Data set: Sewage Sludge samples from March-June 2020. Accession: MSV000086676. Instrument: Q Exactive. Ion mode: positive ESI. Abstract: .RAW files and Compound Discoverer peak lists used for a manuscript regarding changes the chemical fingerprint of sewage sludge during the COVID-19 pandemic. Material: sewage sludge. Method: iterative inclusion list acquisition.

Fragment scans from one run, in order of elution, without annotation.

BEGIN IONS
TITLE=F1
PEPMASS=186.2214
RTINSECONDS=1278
186.2215 100
123.0700 7
END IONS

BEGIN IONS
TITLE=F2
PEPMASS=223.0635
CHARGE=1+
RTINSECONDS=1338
223.0631 100
207.0339 19
209.1752 9
178.9795 8
199.0145 8
END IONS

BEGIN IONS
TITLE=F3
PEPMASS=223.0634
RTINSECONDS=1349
223.0640 100
75.7826 30
76.9377 27
140.4251 25
68.7565 22
88.3490 22
50.6856 20
END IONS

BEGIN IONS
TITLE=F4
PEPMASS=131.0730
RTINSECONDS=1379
131.0730 100
125.9611 14
107.9508 5
97.0096 5
93.0370 3
71.9299 3
72.9380 2
95.8660 2
111.9107 2
END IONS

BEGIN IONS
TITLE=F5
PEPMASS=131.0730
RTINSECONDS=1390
131.0730 100
125.9612 29
107.9510 7
97.0099 7
71.9301 7
92.0104 4
83.9434 4
END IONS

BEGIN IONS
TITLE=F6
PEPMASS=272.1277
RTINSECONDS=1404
241.2351 100
255.2507 13
240.2316 8
184.1775 3
72.0814 3
END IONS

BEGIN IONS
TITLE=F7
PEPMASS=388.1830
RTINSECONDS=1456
105.0702 100
106.0735 51
98.0060 10
356.0246 5
151.0938 4
329.2968 4
END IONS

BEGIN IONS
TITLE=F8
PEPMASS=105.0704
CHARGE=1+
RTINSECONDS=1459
105.0702 100
95.0497 14
79.0548 13
103.0544 10
END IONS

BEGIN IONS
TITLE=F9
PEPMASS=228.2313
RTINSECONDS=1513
228.2319 100
124.8732 7
104.0039 6
86.0314 6
104.9829 5
END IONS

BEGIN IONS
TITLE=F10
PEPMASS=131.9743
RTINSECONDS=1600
90.9037 100
86.0971 61
121.9664 38
122.0194 34
62.9299 32
99.0036 17
126.9242 16
108.9140 16
118.0348 15
97.0096 14
98.0075 13
100.0248 10
88.0049 10
92.0124 8
END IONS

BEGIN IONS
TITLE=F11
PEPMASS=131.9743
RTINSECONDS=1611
90.9038 100
97.0099 58
86.0973 55
121.9664 44
62.9299 39
122.0194 28
98.0078 26
88.0047 25
126.9245 20
108.9143 19
99.0037 16
118.0351 13
115.9644 11
100.0249 10
END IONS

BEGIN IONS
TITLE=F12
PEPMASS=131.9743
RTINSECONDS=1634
90.9038 100
86.0970 52
121.9663 46
97.0100 44
62.9299 43
122.0194 35
126.9245 24
98.0078 21
108.9140 19
118.0350 18
88.0048 18
99.0034 16
100.0248 14
106.0148 10
END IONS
